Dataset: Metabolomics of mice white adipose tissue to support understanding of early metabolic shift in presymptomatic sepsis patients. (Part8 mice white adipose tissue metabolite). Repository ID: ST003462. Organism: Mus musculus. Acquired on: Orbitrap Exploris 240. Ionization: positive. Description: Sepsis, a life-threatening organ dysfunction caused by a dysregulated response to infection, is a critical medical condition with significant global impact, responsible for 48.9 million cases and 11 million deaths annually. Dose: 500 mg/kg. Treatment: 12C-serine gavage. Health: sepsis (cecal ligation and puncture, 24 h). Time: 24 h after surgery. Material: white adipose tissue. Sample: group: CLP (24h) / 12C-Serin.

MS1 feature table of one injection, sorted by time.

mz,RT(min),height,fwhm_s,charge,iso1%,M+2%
793.088,7.32,3.3e5,4,-,-,-
791.917,7.32,2.2e5,5,-,-,-
814.190,7.33,5.5e5,5,-,-,-
154.123,7.33,3.6e5,5,-,-,-
779.025,7.34,3.4e5,7,-,-,-
213.149,7.34,3.0e5,36,-,-,-
87.044,7.38,3.2e5,3,-,-,-
186.149,7.39,5.6e5,5,-,-,-
240.157,7.39,3.2e5,3,-,-,-
85.065,7.40,4.5e5,3,-,-,-
341.244,7.40,4.1e5,3,-,-,-
215.164,7.40,2.7e5,3,-,-,-
119.086,7.41,5.7e5,4,-,-,-
187.133,7.42,3.2e5,3,-,-,-
123.080,7.42,2.6e5,44,-,-,-
209.115,7.43,1.5e5,5,-,-,-
273.133,7.44,5.6e5,3,-,-,-
136.022,7.44,1.8e5,19,-,-,-
219.138,7.45,3.1e5,4,-,-,-
219.047,7.48,5.3e5,3,-,-,-
174.128,7.48,1.5e5,19,-,-,-
141.091,7.48,1.4e5,4,-,-,-
155.143,7.49,3.7e5,3,-,-,-
331.209,7.49,2.0e5,3,-,-,-
139.112,7.49,1.5e5,4,-,-,-
163.112,7.50,5.7e5,3,-,-,-
153.091,7.51,1.3e5,5,-,-,-
74.060,7.52,1.9e5,22,-,-,-
237.148,7.52,1.5e5,4,-,-,-
293.196,7.53,5.2e5,4,-,-,-
304.176,7.53,2.2e5,7,-,-,-
269.138,7.53,2.0e5,3,-,-,-
88.021,7.54,4.5e5,5,-,-,-
211.133,7.54,2.4e5,31,-,-,-
241.142,7.54,2.2e5,6,-,-,-
100.076,7.54,2.0e5,19,-,-,-
215.128,7.54,1.9e5,8,-,-,-
253.142,7.54,1.4e5,5,-,-,-
249.112,7.56,3.6e5,3,-,-,-
141.000,7.58,5.0e5,3,-,-,-
209.116,7.58,2.5e5,3,-,-,-
179.064,7.58,1.4e5,13,-,-,-
392.233,7.59,5.0e5,3,-,-,-
83.085,7.59,4.4e5,5,-,-,-
315.134,7.59,4.3e5,3,-,-,-
259.201,7.59,2.1e5,3,-,-,-
226.951,7.59,1.6e5,19,-,-,-
684.416,7.60,5.1e5,3,-,-,-
179.143,7.60,3.0e5,7,-,-,-
215.164,7.60,2.6e5,9,-,-,-
161.132,7.60,1.9e5,5,-,-,-
450.825,7.60,1.3e5,7,-,-,-
118.979,7.61,1.7e5,18,-,-,-
417.265,7.62,5.5e5,2,-,-,-
238.178,7.62,3.9e5,3,-,-,-
217.143,7.62,3.3e5,3,-,-,-
157.122,7.62,1.6e5,5,-,-,-
225.110,7.63,4.2e5,4,-,-,-
125.096,7.63,1.6e5,7,-,-,-
130.963,7.63,1.6e5,11,-,-,-
325.143,7.63,1.3e5,7,-,-,-
571.356,7.65,5.2e5,3,-,-,-
193.121,7.65,1.5e5,3,-,-,-
245.115,7.66,5.4e5,3,-,-,-
593.370,7.66,4.1e5,3,-,-,-
201.149,7.66,3.5e5,9,-,-,-
271.190,7.66,2.4e5,7,-,-,-
200.201,7.66,1.4e5,7,-,-,-
251.164,7.66,1.3e5,5,-,-,-
133.086,7.66,1.3e5,5,-,-,-
337.116,7.67,5.2e5,3,-,-,-
187.133,7.67,5.0e5,3,-,-,-
209.115,7.67,3.5e5,3,-,-,-
137.096,7.67,2.8e5,5,-,-,-
311.183,7.67,2.2e5,5,-,-,-
229.143,7.67,2.1e5,5,-,-,-
232.191,7.67,2.1e5,5,-,-,-
179.107,7.67,1.7e5,19,-,-,-
102.091,7.67,1.2e5,5,-,-,-
256.191,7.69,2.6e5,5,-,-,-
536.406,7.69,2.5e5,4,-,-,-
239.164,7.69,2.1e5,17,-,-,-
353.266,7.69,1.8e5,8,-,-,-
185.154,7.69,1.4e5,6,-,-,-
308.936,7.69,1.4e5,7,-,-,-
239.128,7.70,3.5e5,4,-,-,-
261.110,7.70,3.3e5,3,-,-,-
153.127,7.70,2.3e5,3,-,-,-
436.254,7.70,2.3e5,3,-,-,-
117.091,7.70,1.8e5,4,-,-,-
389.251,7.70,1.7e5,3,-,-,-
231.159,7.70,1.4e5,3,-,-,-
365.303,7.72,1.9e5,5,-,-,-
200.165,7.73,4.9e5,3,-,-,-
267.195,7.73,4.6e5,3,-,-,-
273.110,7.73,4.5e5,4,-,-,-
198.185,7.73,3.5e5,3,-,-,-
682.290,7.73,2.8e5,7,-,-,-
281.173,7.73,2.2e5,5,-,-,-
245.100,7.73,1.6e5,19,-,-,-
